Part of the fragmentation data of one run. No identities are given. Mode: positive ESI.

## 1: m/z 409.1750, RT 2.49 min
407.1919 = 100
394.2103 = 13
389.8422 = 13
350.8585 = 12
364.9979 = 12
381.8664 = 12
323.9964 = 11
173.0843 = 11
275.1353 = 11
406.9026 = 10
372.8782 = 9
277.0496 = 8
295.0811 = 8
401.1237 = 8
363.2354 = 8
388.9160 = 8
354.8917 = 7
350.9484 = 7
346.0020 = 7
388.8844 = 6
269.0749 = 6
353.1459 = 6

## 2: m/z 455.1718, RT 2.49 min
409.1762 = 100
233.0683 = 25
410.1764 = 20
277.0946 = 12
251.0809 = 10
365.1522 = 9
207.0532 = 7
189.0486 = 6
234.0783 = 6
428.8467 = 6
343.1047 = 5
364.1456 = 5
427.4760 = 5
363.1292 = 5
380.8152 = 5
374.3201 = 5
263.1384 = 5
402.2664 = 5
321.1222 = 5
252.0880 = 4
190.0430 = 4
421.9086 = 4

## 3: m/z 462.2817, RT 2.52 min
445.2638 = 100
446.2670 = 20
462.2879 = 13
447.2666 = 4
145.0845 = 4
133.0845 = 4
177.1119 = 4
239.1463 = 3
89.0604 = 2
151.0958 = 2
134.0862 = 2
349.2072 = 2
295.1779 = 2
413.8788 = 1
189.1017 = 1
237.1416 = 1
163.0946 = 1
332.8597 = 1
102.0655 = 1
314.8520 = 1
195.1266 = 1
401.2405 = 1

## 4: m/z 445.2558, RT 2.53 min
445.2600 = 100
133.0846 = 31
239.1444 = 12
177.1099 = 11
265.1452 = 9
145.0862 = 7
89.0597 = 6
195.1245 = 6
283.1698 = 5
189.1088 = 5
178.1175 = 5
295.1757 = 4
401.2362 = 4
247.1330 = 4
207.1283 = 4
357.2007 = 3
251.1480 = 3
221.1403 = 3
145.1475 = 3
209.0321 = 3
427.2593 = 3
436.9681 = 3

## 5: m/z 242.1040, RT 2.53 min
242.1077 = 100
167.0629 = 25
189.0743 = 15
174.0724 = 12
139.0532 = 8
220.0957 = 5
198.0867 = 5
158.0598 = 4
145.0500 = 4
163.0277 = 4
110.0300 = 3
177.0199 = 3
120.0623 = 3
223.0456 = 3
208.0521 = 3
181.0372 = 3
207.0518 = 3
195.0299 = 3
161.0630 = 3
237.0681 = 2
189.0363 = 2
219.0474 = 2

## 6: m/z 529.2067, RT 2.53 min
483.2098 = 100
484.2158 = 43
507.5023 = 13
307.1016 = 13
189.0433 = 12
207.0525 = 9
485.2059 = 9
486.2271 = 8
331.3892 = 7
519.4925 = 7
233.0667 = 6
468.9399 = 6
289.0915 = 6
272.1936 = 6
413.8131 = 6
241.9172 = 6
328.9222 = 5
205.0953 = 5
316.8538 = 5
352.9209 = 5
440.1992 = 5
350.8649 = 4

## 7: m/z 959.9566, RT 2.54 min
959.9662 = 100
682.2286 = 39
453.3650 = 24
824.8359 = 24
937.0834 = 22
674.6599 = 21
545.9139 = 17
864.8707 = 17
570.0836 = 16
441.0429 = 16
347.1054 = 15
820.1577 = 15
642.9008 = 11
922.9921 = 11
956.4323 = 11
848.1042 = 10
902.0162 = 8
644.7691 = 5
922.0106 = 5

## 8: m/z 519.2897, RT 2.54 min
507.4900 = 100
498.4960 = 35
517.2707 = 33
452.0977 = 32
349.1259 = 31
211.1220 = 29
317.1524 = 26
405.2423 = 26
215.1213 = 25
340.9181 = 25
415.0547 = 25
515.1609 = 24
297.0816 = 23
337.3284 = 23
313.1823 = 22
233.0676 = 21
510.4886 = 21
233.1494 = 21
483.1606 = 21
448.8308 = 21
207.0511 = 20
422.8714 = 20

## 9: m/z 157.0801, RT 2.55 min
157.0824 = 100
106.9648 = 2
134.9767 = 2
133.9787 = 2
142.9911 = 2
134.0398 = 1
105.0312 = 1
135.8275 = 1

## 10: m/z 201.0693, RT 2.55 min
201.0721 = 100
177.0067 = 10
170.9564 = 10
137.1309 = 10
197.9984 = 7
184.9643 = 6

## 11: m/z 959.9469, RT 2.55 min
959.9567 = 100
342.1249 = 51
602.9442 = 47
299.9196 = 43
853.1156 = 40
299.0483 = 36
434.1996 = 32
485.1919 = 32
619.0430 = 31
822.6631 = 30
464.1158 = 29
770.7856 = 27
949.9874 = 27
638.7358 = 22
619.9421 = 19
484.2874 = 17
329.1012 = 12
583.0121 = 11
343.1745 = 10
484.2445 = 8
831.0711 = 8
484.7355 = 5

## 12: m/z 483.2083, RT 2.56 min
301.9024 = 100
364.4430 = 93
89.0526 = 90
438.7932 = 90
328.9056 = 90
370.4138 = 90
332.8639 = 87
378.3243 = 77
413.1823 = 71
463.8353 = 70
481.2192 = 70
430.9771 = 69
209.0680 = 68
270.9480 = 68
451.1711 = 67
271.0421 = 66
216.9697 = 64
449.9539 = 63
446.8633 = 62
481.5459 = 59
367.9148 = 58
480.1747 = 56

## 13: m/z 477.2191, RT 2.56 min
415.2527 = 100
477.2248 = 82
175.0498 = 34
313.9173 = 33
221.1371 = 27
245.1169 = 26
276.1251 = 26
329.1784 = 25
408.8844 = 24
133.0531 = 22
398.0551 = 22
115.0363 = 22
426.1908 = 20
439.2261 = 20
435.3246 = 19
171.0764 = 18
235.1141 = 18
133.0827 = 17
201.0123 = 17
416.2583 = 16
340.1003 = 15
111.0509 = 15

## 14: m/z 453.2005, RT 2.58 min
451.2144 = 100
202.1130 = 57
192.0073 = 48
390.1001 = 47
174.1418 = 43
409.1716 = 43
345.0573 = 42
283.1025 = 38
413.2589 = 35

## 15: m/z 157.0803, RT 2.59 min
157.0824 = 100
98.9568 = 12
109.1032 = 12
97.1030 = 11
95.0802 = 11

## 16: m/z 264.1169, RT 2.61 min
264.1208 = 100
242.1091 = 22
198.0785 = 5
176.0705 = 4
219.0526 = 3
189.0760 = 3
189.0414 = 3
154.0570 = 3
211.0895 = 2
251.0764 = 2
237.0608 = 2
167.0630 = 2
207.0526 = 2
220.0930 = 2
243.1109 = 2
181.0381 = 2
174.0671 = 1
195.0517 = 1
241.1018 = 1
244.1076 = 1
210.0791 = 1
161.0605 = 1

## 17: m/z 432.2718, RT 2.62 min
415.2529 = 100
416.2578 = 20
133.0836 = 18
177.1113 = 6
221.1391 = 5
417.2588 = 4
309.1892 = 3
89.0604 = 3
283.1764 = 3
178.1165 = 3
398.2525 = 2
371.2373 = 2
334.8639 = 2
134.0887 = 2
315.8505 = 1
415.4913 = 1
383.4506 = 1
196.1376 = 1
418.2457 = 1
367.1476 = 1
407.1357 = 1
321.1252 = 1

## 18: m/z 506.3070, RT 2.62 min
489.2909 = 100
490.2953 = 23
133.0866 = 9
89.0589 = 7
491.2963 = 6
177.1117 = 6
195.1215 = 4
295.1828 = 3
383.2269 = 3
239.1495 = 3
283.1692 = 3
189.1116 = 3
101.0622 = 2
256.8798 = 2
445.2594 = 2
274.9000 = 2
487.9596 = 2
410.9063 = 2
134.0840 = 2
392.7804 = 1
406.9802 = 1
287.0110 = 1

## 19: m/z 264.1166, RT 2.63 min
189.0772 = 100
167.0632 = 100
242.1100 = 68
174.0743 = 67
233.0724 = 37
196.0887 = 35
251.0787 = 28
183.0401 = 23
157.0876 = 21
242.0275 = 20
183.0728 = 19
152.0546 = 19
145.0497 = 18
205.0833 = 18
213.0857 = 18
161.0668 = 17
109.0989 = 17
129.0582 = 16
176.0717 = 15
219.0504 = 14
220.0914 = 14
262.1625 = 14

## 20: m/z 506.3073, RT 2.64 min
489.2897 = 100
490.2926 = 18
133.0846 = 15
195.1232 = 4
491.2999 = 4
239.1452 = 4
189.1095 = 3
233.1355 = 3
101.0607 = 2
277.1609 = 2
445.2556 = 2
177.1088 = 2
283.1761 = 2
338.8381 = 2
311.2018 = 2
95.0088 = 2
259.1492 = 1
388.8919 = 1
271.0347 = 1
207.1003 = 1
311.8237 = 1
428.2699 = 1

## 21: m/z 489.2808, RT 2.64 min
177.1104 = 100
133.0852 = 76
89.0591 = 52
195.1214 = 26
239.1477 = 26
101.0556 = 25
219.1206 = 22
189.1070 = 21
127.0750 = 20
163.0906 = 20
339.2033 = 19
265.1609 = 18
413.4001 = 18
233.1384 = 18
313.0724 = 18
175.0965 = 17
215.8952 = 17
335.0294 = 17
401.2297 = 16
451.3302 = 16
190.1107 = 16
427.2153 = 16

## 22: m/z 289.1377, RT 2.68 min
287.1375 = 100
289.1410 = 29
263.1019 = 21
269.9001 = 16
264.1187 = 12
222.9015 = 12
189.1089 = 12
281.0991 = 11
271.1362 = 11
90.0609 = 11
287.1713 = 9
259.0684 = 8
188.0052 = 8
116.0743 = 8
157.0912 = 8
133.0830 = 8
188.1969 = 7
210.0611 = 7
123.1108 = 7
259.0459 = 7
101.9941 = 6
284.9163 = 6

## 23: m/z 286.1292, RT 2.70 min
264.1190 = 100
156.0096 = 74
220.0928 = 41
263.0812 = 32
207.0529 = 22
233.1031 = 19
190.0510 = 18
198.0794 = 18
211.0976 = 18
265.1333 = 16
183.0770 = 16
249.0367 = 16
268.9242 = 16
242.1040 = 15
196.0854 = 15
176.0667 = 14
189.0728 = 13
171.0403 = 12
175.0292 = 12
108.0423 = 12
205.0335 = 12
157.0157 = 12

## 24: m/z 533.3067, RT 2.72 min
133.0842 = 100
177.1097 = 72
239.1442 = 56
89.0591 = 31
101.0589 = 29
87.0470 = 28
189.1124 = 27
283.1767 = 27
215.1286 = 26
145.0875 = 26
251.1429 = 22
517.3028 = 19
233.1347 = 19
195.1205 = 18
205.1035 = 17
240.1562 = 17
323.0522 = 16
348.2285 = 15
467.8551 = 15
278.1899 = 14
318.0810 = 14
482.0741 = 13

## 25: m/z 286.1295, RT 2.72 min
156.0109 = 100
189.0761 = 33
108.0415 = 15
167.0665 = 13
264.1186 = 11
218.0962 = 10
174.0710 = 10
211.0901 = 10
92.0466 = 8
152.0579 = 8
220.0926 = 8
189.0448 = 7
78.0343 = 7
183.0776 = 6
156.0697 = 6
89.0591 = 6
247.1302 = 5
196.1367 = 5
233.1076 = 5
251.0813 = 5
130.0112 = 5
157.0693 = 5

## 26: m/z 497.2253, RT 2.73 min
495.2402 = 100
482.2600 = 50
116.0728 = 37
404.9828 = 23
233.0699 = 22
437.2245 = 20
410.2024 = 19
275.8591 = 19
436.1632 = 17
449.2296 = 16
319.9165 = 16
443.0750 = 15
317.1271 = 13
359.0966 = 12
285.0227 = 12
298.9273 = 12
372.2201 = 12
440.9356 = 11
277.0475 = 11
374.1066 = 11
481.0746 = 11
252.0917 = 10

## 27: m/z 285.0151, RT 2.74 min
156.0115 = 100
285.0162 = 76
108.0465 = 11
94.0662 = 7
167.0627 = 7
196.0838 = 6
157.0212 = 5
207.0510 = 5
130.0218 = 4
189.0791 = 4
258.0980 = 3
233.0971 = 3
123.1127 = 3
268.1463 = 3
249.0292 = 3
133.0839 = 3
230.9298 = 2
254.0816 = 2
241.1058 = 2
169.0999 = 2
267.0487 = 2
283.1436 = 2

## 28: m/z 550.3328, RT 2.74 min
533.3103 = 100
534.3250 = 24
526.9900 = 22
533.2629 = 21
519.0358 = 19
133.0866 = 18
344.3119 = 18
327.1959 = 18
289.0688 = 17
457.0701 = 17
370.8897 = 16
385.0770 = 16
409.0052 = 15
352.8919 = 15
519.8818 = 15
497.7533 = 13
527.0266 = 13
195.1338 = 12
205.0878 = 12
503.6680 = 12
145.0813 = 12
339.9373 = 12

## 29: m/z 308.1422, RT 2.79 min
233.1009 = 100
286.1366 = 79
196.0867 = 70
227.0628 = 57
306.1652 = 52
251.9044 = 50
189.0426 = 48
283.1260 = 48
277.0912 = 47
300.6719 = 44
111.0420 = 43
174.0725 = 42
232.8497 = 38
266.0729 = 38
207.9546 = 35
172.0397 = 34
211.0847 = 34
159.0458 = 33
234.0708 = 33
288.9308 = 33
133.0830 = 31
235.0932 = 29

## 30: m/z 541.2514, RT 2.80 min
539.2706 = 100
225.0584 = 58
180.0788 = 54
454.7549 = 51
287.0829 = 50
389.0737 = 50
483.8816 = 48
509.8492 = 46
414.7541 = 43
368.8784 = 41
270.8551 = 38
376.8240 = 37
385.4557 = 35
539.4013 = 34
228.9058 = 34
468.1504 = 32
408.8787 = 31
320.9066 = 31
456.4431 = 26
352.0060 = 26
482.8943 = 26
338.1434 = 24

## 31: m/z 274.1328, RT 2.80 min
210.9829 = 100
209.0871 = 91
89.0619 = 90
251.1128 = 88
185.8995 = 77
170.1577 = 77
272.1341 = 75
140.0631 = 70
176.0818 = 69
193.0644 = 65
107.0710 = 58
255.0708 = 55
207.0494 = 49
87.0466 = 48
250.9318 = 45
257.2346 = 45
219.0802 = 40
259.0817 = 37
191.0636 = 36
142.0326 = 33
252.9546 = 33
155.1939 = 13

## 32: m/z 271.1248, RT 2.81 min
252.9570 = 100
240.1105 = 80
189.0413 = 79
227.1026 = 72
182.1184 = 51
163.0204 = 49
234.9501 = 48
253.1225 = 44
157.0799 = 41
233.0776 = 39
253.9810 = 39
241.0689 = 37
266.9493 = 37
237.0291 = 33
269.2508 = 29
183.0338 = 27
224.0601 = 27
207.0505 = 26
217.1538 = 20
260.9168 = 20
255.0740 = 18
164.2130 = 7

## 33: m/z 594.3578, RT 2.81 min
577.3467 = 100
578.3422 = 37
525.2903 = 25
517.2493 = 17
366.0463 = 15
235.1270 = 15
577.4019 = 15
518.7910 = 15
133.0856 = 13
526.2961 = 13
433.2689 = 13
490.7315 = 12
222.1379 = 12
458.1776 = 12
579.1885 = 11
222.8815 = 11
530.7491 = 11
374.1926 = 10
295.1724 = 10
502.4782 = 10
579.3422 = 10
533.2528 = 10

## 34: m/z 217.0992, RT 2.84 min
217.1025 = 100
157.0796 = 18
198.9586 = 6
173.1237 = 6
209.0719 = 5
191.0536 = 4
175.1410 = 4
207.0517 = 4
215.1275 = 3
133.0094 = 3

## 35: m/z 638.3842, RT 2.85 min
621.3681 = 100
622.3730 = 29
133.0853 = 28
177.1128 = 19
569.3130 = 11
89.0585 = 9
623.3709 = 7
189.1123 = 7
145.0852 = 7
427.2430 = 6
195.1211 = 5
239.1465 = 4
221.1350 = 4
569.2433 = 4
101.0589 = 4
244.0491 = 3
339.2003 = 3
266.1619 = 3
268.8171 = 3
179.1155 = 3
263.1393 = 3
251.1510 = 3

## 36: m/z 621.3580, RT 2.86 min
133.0836 = 100
189.1110 = 88
177.1054 = 65
145.0814 = 45
265.1615 = 37
577.3434 = 30
233.1263 = 29
226.0790 = 29
321.1964 = 27
365.2007 = 27
102.0660 = 26
215.1244 = 26
221.1419 = 26
309.1861 = 25
448.8751 = 25
555.2957 = 25
427.2517 = 25
388.0065 = 24
545.8711 = 24
284.1648 = 23
419.0280 = 23
619.1950 = 22

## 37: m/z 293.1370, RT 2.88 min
271.1285 = 100
157.0824 = 54
233.0669 = 42
240.1140 = 35
251.0829 = 32
249.1131 = 31
89.0604 = 29
189.0430 = 27
205.0869 = 19
133.0882 = 16
196.0859 = 14
154.0725 = 12
218.1018 = 12
227.1156 = 11
234.0754 = 11
161.0702 = 11
262.1245 = 11
199.9512 = 10
250.9403 = 10
278.0930 = 10
119.0039 = 9
285.1575 = 9

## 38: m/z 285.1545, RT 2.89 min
133.0822 = 100
144.0725 = 35
119.0882 = 30
217.0584 = 30
263.1151 = 25
177.1087 = 25
166.0872 = 25
265.1636 = 21
239.1583 = 20
110.0333 = 20
265.0739 = 19
219.0737 = 19
195.9979 = 14
144.0464 = 7

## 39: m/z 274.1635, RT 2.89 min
274.1666 = 100
133.0840 = 68
89.0622 = 54
236.9509 = 40
89.0744 = 35
202.9458 = 34
163.0603 = 30
257.0527 = 28
221.1414 = 27
151.0935 = 25
207.0985 = 24
254.9156 = 23
177.1090 = 22
217.0136 = 20
265.1433 = 19
219.0163 = 19
176.0947 = 16
257.1269 = 4

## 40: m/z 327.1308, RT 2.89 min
304.1324 = 100
305.0630 = 29
277.0949 = 24
233.0658 = 23
251.0730 = 18
223.8692 = 17
289.2142 = 17
306.1294 = 16
159.1196 = 16
183.0674 = 15
249.0645 = 14
191.0445 = 14
189.0457 = 14
140.0523 = 13
304.9310 = 13
308.1624 = 13
181.0362 = 13
245.0688 = 12
249.1119 = 12
235.1393 = 12
305.9195 = 11
277.9113 = 10

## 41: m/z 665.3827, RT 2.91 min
133.0859 = 100
195.1222 = 32
177.1118 = 31
89.0602 = 29
283.1760 = 27
239.1497 = 23
101.0583 = 16
189.1107 = 15
171.1024 = 15
145.0845 = 13
221.1348 = 13
471.2848 = 10
265.1630 = 10
577.3362 = 10
295.1767 = 9
107.0678 = 8
427.2469 = 8
427.2769 = 8
516.2994 = 8
134.0886 = 8
445.2581 = 8
321.2067 = 7

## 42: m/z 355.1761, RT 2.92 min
353.1960 = 100
89.0575 = 68
336.2318 = 66
288.9011 = 65
273.0282 = 61
257.1076 = 56
307.1381 = 55
344.0330 = 53
350.1837 = 53
344.6908 = 52
181.0964 = 50
263.0924 = 48
352.6757 = 48
218.1053 = 47
173.0838 = 43
348.8798 = 43
149.0381 = 42
207.0504 = 42
219.0536 = 42
220.0768 = 42
295.9237 = 40
239.1458 = 40

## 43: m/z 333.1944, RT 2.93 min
177.1107 = 100
133.0861 = 64
89.0587 = 61
295.1635 = 40
156.1435 = 38
219.0551 = 37
233.1432 = 35
141.0719 = 34
146.0852 = 34
101.0588 = 33
112.1173 = 33
107.0615 = 33
305.0078 = 32
135.0869 = 31
331.2206 = 30
102.0663 = 29
191.0608 = 28
239.1539 = 27
321.1983 = 24
330.9148 = 24
284.1895 = 23
271.0776 = 22

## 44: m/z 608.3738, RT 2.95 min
591.3573 = 100
177.1124 = 30
133.0853 = 26
592.3609 = 25
221.1382 = 10
89.0593 = 8
134.0852 = 5
593.3655 = 5
175.0949 = 4
265.1639 = 4
353.2149 = 4
178.1136 = 3
131.0672 = 3
239.1470 = 3
283.1720 = 2
327.1970 = 2
371.2243 = 2
547.3315 = 2
503.3101 = 2
415.2543 = 2
591.5349 = 2
219.1233 = 1

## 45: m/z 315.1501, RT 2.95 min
293.1401 = 100
189.0402 = 35
207.0560 = 32
89.0573 = 31
133.0831 = 29
233.0690 = 29
218.0955 = 22
193.0642 = 21
277.0962 = 21
251.0832 = 20
188.1039 = 18
271.1315 = 13
227.1015 = 11
166.0948 = 10
262.1174 = 10
284.1875 = 9
257.7501 = 8
254.1393 = 8
273.1219 = 8
205.0950 = 8
307.1384 = 8
307.1652 = 8

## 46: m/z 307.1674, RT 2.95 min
133.0844 = 100
89.0599 = 66
177.1107 = 32
305.1511 = 31
166.0922 = 27
144.0748 = 25
134.1072 = 23
283.1722 = 23
232.1235 = 17
240.1743 = 17
111.0415 = 16
209.0708 = 15
252.0896 = 15
177.1503 = 14
231.9521 = 14
172.8684 = 13
283.0813 = 13
151.0945 = 12
188.0979 = 12
264.1007 = 11
288.0783 = 10
284.1744 = 9

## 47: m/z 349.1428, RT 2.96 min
326.1483 = 100
229.1447 = 33
233.0705 = 31
189.0370 = 25
251.0782 = 19
223.9249 = 15
230.9233 = 13
282.1127 = 13
327.1568 = 12
277.1123 = 12
207.0518 = 12
329.8893 = 11
181.0382 = 11
299.9004 = 11
143.0897 = 10
191.1234 = 10
305.0585 = 10
101.0588 = 9
253.8731 = 9
304.1126 = 9
80.9467 = 9
313.9941 = 9

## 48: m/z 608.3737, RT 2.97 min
591.3588 = 100
133.0830 = 57
177.1168 = 39
592.3698 = 33
504.8128 = 19
265.1643 = 16
89.0605 = 14
345.0635 = 13
310.2039 = 13
237.1298 = 12
478.2715 = 12
518.0563 = 12
327.1960 = 12
491.1735 = 12
587.3096 = 11
404.1204 = 11
495.0547 = 11
547.3602 = 11
605.9620 = 11
383.0884 = 11
90.0607 = 10
481.7641 = 10

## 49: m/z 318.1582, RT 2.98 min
229.1412 = 100
219.1344 = 80
216.0824 = 74
311.1002 = 73
181.0554 = 65
194.9117 = 65
249.1619 = 60
104.9067 = 59
199.0110 = 59
228.1270 = 52
307.8845 = 50
253.2170 = 48
316.1750 = 48
234.1000 = 46
178.1261 = 44
235.0941 = 39
298.8765 = 32
220.9020 = 28
304.8950 = 27
221.2614 = 20
237.0579 = 20

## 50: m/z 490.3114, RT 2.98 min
89.0618 = 100
263.0558 = 52
354.9467 = 52
300.1199 = 48
378.2157 = 48
218.0956 = 45
147.0984 = 41
391.3448 = 34
411.9571 = 34
469.9421 = 34
486.5163 = 31
103.0674 = 28
133.0868 = 28
461.1512 = 28
447.2959 = 26
465.2103 = 25
449.0844 = 25
191.1280 = 25
350.1941 = 25
276.0568 = 23
117.0891 = 23
429.2758 = 23

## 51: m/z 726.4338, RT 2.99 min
709.4136 = 100
177.1118 = 84
133.0849 = 58
89.0633 = 22
710.4137 = 20
134.0864 = 18
131.0699 = 16
327.1983 = 13
215.1276 = 13
189.1130 = 12
446.3053 = 12
251.1483 = 11
363.8380 = 10
133.1200 = 10
471.2779 = 10
529.2856 = 10
178.1120 = 10
637.0464 = 10
283.1187 = 10
223.1462 = 9
435.1701 = 9
466.1147 = 9

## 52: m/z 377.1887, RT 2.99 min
375.1867 = 100
374.6902 = 47
366.2010 = 41
350.1807 = 33
330.6739 = 28
343.1858 = 25
269.1504 = 24
344.0992 = 24
348.9456 = 24
370.0692 = 24
324.1834 = 22
167.0821 = 21
277.0181 = 21
123.1143 = 20
349.2044 = 20
359.0768 = 20
360.6745 = 20
226.9510 = 19
374.1832 = 19
367.7054 = 18
99.0426 = 18
203.1022 = 18

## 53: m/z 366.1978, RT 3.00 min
349.1831 = 100
89.0569 = 88
364.2359 = 84
177.0944 = 71
101.1014 = 70
239.1506 = 63
277.8033 = 61
173.0785 = 60
264.1349 = 59
336.6727 = 58
256.1100 = 57
215.1027 = 55
215.1255 = 55
151.0984 = 52
133.0825 = 51
189.1181 = 51
327.2024 = 50
329.8478 = 49
361.1888 = 48
361.9115 = 46
217.1097 = 45
251.1262 = 43

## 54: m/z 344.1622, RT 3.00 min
254.1349 = 100
227.0364 = 58
255.1359 = 44
299.9017 = 27
115.0657 = 25
124.0789 = 23
181.0557 = 23
303.1187 = 21
232.0136 = 21
159.0784 = 19
247.0408 = 19
132.0707 = 18
115.0373 = 18
247.0830 = 18
133.0824 = 17
307.1499 = 16
187.0642 = 15
137.0608 = 15
141.0980 = 14
178.1115 = 14
96.0836 = 14
263.0837 = 12

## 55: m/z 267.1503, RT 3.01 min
199.9099 = 100
166.9914 = 82
240.0842 = 81
248.9596 = 79
206.1855 = 73
80.0465 = 63
150.9702 = 61
177.1084 = 61
123.1203 = 50
250.9341 = 46
176.1403 = 20
226.7563 = 15

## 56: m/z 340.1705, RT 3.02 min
338.1667 = 100
89.0610 = 63
133.0861 = 56
147.0775 = 46
283.1840 = 42
232.1327 = 36
196.0896 = 35
166.0919 = 34
221.1440 = 34
248.0931 = 34
151.1573 = 33
268.1183 = 32
338.1023 = 29
240.1175 = 27
258.9044 = 26
239.0296 = 26
330.1222 = 26
179.1117 = 24
249.9407 = 23
253.0243 = 23
316.6560 = 22
316.8344 = 22

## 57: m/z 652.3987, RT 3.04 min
635.3888 = 100
636.3906 = 31
283.1720 = 31
221.1370 = 30
133.0888 = 26
179.1263 = 19
403.4239 = 18
220.0390 = 17
493.9407 = 16
517.9839 = 14
582.2365 = 14
169.0522 = 13
330.8588 = 13
591.4405 = 13
526.7789 = 13
495.3292 = 13
524.5881 = 13
133.0687 = 12
483.2804 = 12
650.3567 = 12
477.3405 = 11
222.9335 = 11

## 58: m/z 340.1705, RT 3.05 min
227.0308 = 100
338.1681 = 86
318.1958 = 82
252.1194 = 80
224.9032 = 74
177.1143 = 67
282.1165 = 66
210.0775 = 65
312.8792 = 65
207.0510 = 56
287.0817 = 56
103.0383 = 55
256.0778 = 52
327.1057 = 52
268.1290 = 50
272.8855 = 39
279.0948 = 38
240.1480 = 36
331.9844 = 31
290.9047 = 12

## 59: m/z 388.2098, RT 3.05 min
133.0853 = 100
89.0578 = 40
177.1091 = 36
255.1493 = 24
371.2309 = 23
365.8517 = 21
361.8695 = 21
362.1734 = 20
331.4005 = 19
371.8772 = 19
178.1133 = 18
158.0845 = 17
173.0788 = 17
350.1839 = 17
267.1561 = 17
349.1800 = 16
306.1518 = 16
309.1154 = 16
304.1655 = 15
347.9001 = 15
373.2447 = 14
357.8577 = 14

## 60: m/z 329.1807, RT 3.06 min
259.9969 = 100
233.0534 = 97
133.0858 = 81
312.9262 = 81
202.1165 = 78
247.1047 = 76
145.0455 = 76
135.0967 = 73
157.0845 = 65
163.1115 = 64
283.1686 = 64
292.8843 = 56
260.0999 = 55
294.8947 = 53
311.1223 = 50
311.1665 = 49
166.0825 = 45
269.3013 = 25
228.0341 = 24

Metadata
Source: Homo sapiens
Acquired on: maXis
Material: facial skin swab
Method: C18 reverse phase, ESI positive, maXis
Extract: ethanol-water 1:1
Clinical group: healthy
Dataset: Shiseido skin samples
